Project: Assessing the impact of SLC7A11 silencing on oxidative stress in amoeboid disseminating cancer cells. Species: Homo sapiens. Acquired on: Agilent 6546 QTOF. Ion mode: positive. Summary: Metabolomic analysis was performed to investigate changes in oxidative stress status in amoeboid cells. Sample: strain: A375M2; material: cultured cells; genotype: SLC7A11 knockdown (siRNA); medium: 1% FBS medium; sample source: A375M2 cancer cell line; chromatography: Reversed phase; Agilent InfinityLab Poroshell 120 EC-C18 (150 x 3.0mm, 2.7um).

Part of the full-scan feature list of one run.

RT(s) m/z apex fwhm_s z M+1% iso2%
903 362.323 1.6e4 5 1 27 -
904 384.305 7.4e3 9 1 41 -
904 478.806 5.0e3 176 - - -
905 186.220 1.1e4 5 - - -
905 266.281 5.4e3 5 - - -
905 283.308 5.2e3 6 - - -
905 261.107 5.1e3 8 - - -
905 210.220 5.0e3 6 - - -
906 548.336 7.2e3 13 - - -
906 268.297 5.9e3 8 - - -
906 323.144 4.6e3 13 - - -
906 269.293 4.5e3 8 - - -
907 506.334 9.0e3 16 1 30 -
907 326.314 8.4e3 5 - - -
907 252.266 6.7e3 7 - - -
907 462.840 6.1e3 141 - - -
908 397.339 1.7e4 7 1 24 -
908 304.885 7.7e3 189 - - -
909 331.247 2.0e4 5 1 22 -
909 343.292 1.6e4 5 1 25 -
909 240.230 1.1e4 7 - - -
909 519.313 5.0e3 33 - - -
910 519.144 6.3e3 6 - - -
914 246.125 7.8e3 6 - - -
914 323.303 7.0e3 5 - - -
914 402.354 4.9e3 5 - - -
914 341.313 4.8e3 5 - - -
915 359.239 5.4e3 12 - - -
916 402.355 4.7e3 9 - - -
916 339.175 4.5e3 6 - - -
916 396.889 4.5e3 11 - - -
917 339.133 6.5e3 6 - - -
917 359.235 4.7e3 10 - - -
918 317.150 6.7e3 6 - - -
918 355.329 5.2e3 7 - - -
919 353.386 7.1e3 9 1 34 -
923 250.176 1.3e4 9 1 16 -
923 332.329 7.9e3 8 - - -
923 353.314 6.8e3 5 - - -
923 275.235 4.6e3 22 - - -
924 200.236 1.5e4 6 - - -
924 773.269 1.0e4 6 1 51 -
924 485.230 8.9e3 6 1 31 -
925 441.206 1.8e4 8 1 24 -
925 471.216 1.1e4 18 1 26 -
925 485.234 9.2e3 10 1 30 -
925 258.277 6.6e3 4 - - -
926 244.262 1.9e4 5 1 18 -
926 414.329 1.2e4 5 - - -
926 649.224 9.2e3 6 - - -
926 320.292 6.6e3 6 - - -
926 254.246 5.9e3 6 - - -
928 501.386 2.3e4 5 1 30 -
928 227.124 1.2e4 8 - - -
929 353.155 5.3e3 6 - - -
930 293.205 4.9e3 10 - - -
931 301.073 1.7e4 6 1 22 -
931 279.091 5.9e3 6 - - -
932 320.202 1.3e4 7 1 29 -
932 311.303 7.8e3 7 - - -
932 443.229 6.2e3 5 - - -
932 318.276 5.9e3 5 - - -
933 263.235 7.1e3 24 - - -
933 282.902 4.6e3 50 - - -
934 435.151 9.8e3 11 - - -
934 426.161 5.8e3 6 1 33 -
934 242.282 4.6e3 7 - - -
937 441.207 6.6e3 6 - - -
939 288.299 4.9e3 5 - - -
939 475.388 4.5e3 5 - - -
940 626.241 6.5e3 5 - - -
943 431.259 6.2e3 11 - - -
944 244.262 8.3e3 5 - - -
944 367.133 6.0e3 7 - - -
944 440.859 5.6e3 133 - - -
944 393.206 4.7e3 176 - - -
944 348.324 4.5e3 4 - - -
946 326.866 6.0e3 212 - - -
948 381.185 1.1e4 7 1 23 -
949 367.149 5.2e3 41 - - -
949 295.089 4.8e3 8 - - -
950 228.267 1.3e4 6 - - -
950 387.319 1.2e4 5 1 29 -
950 110.008 6.7e3 33 - - -
950 441.206 4.5e3 6 - - -
951 276.267 5.1e3 5 - - -
952 228.242 9.7e3 6 - - -
952 387.139 4.6e3 5 - - -
952 356.350 4.5e3 7 - - -
953 273.089 1.7e4 6 1 31 -
953 280.261 1.2e4 5 - - -
953 269.257 5.0e3 5 - - -
953 223.062 4.6e3 6 - - -
954 315.299 1.2e4 6 - - -
955 391.207 4.7e3 6 - - -
956 335.180 4.6e3 39 - - -
957 773.268 6.7e3 5 - - -
957 611.240 5.2e3 7 - - -
957 496.338 4.7e3 15 - - -
957 346.308 4.5e3 4 - - -
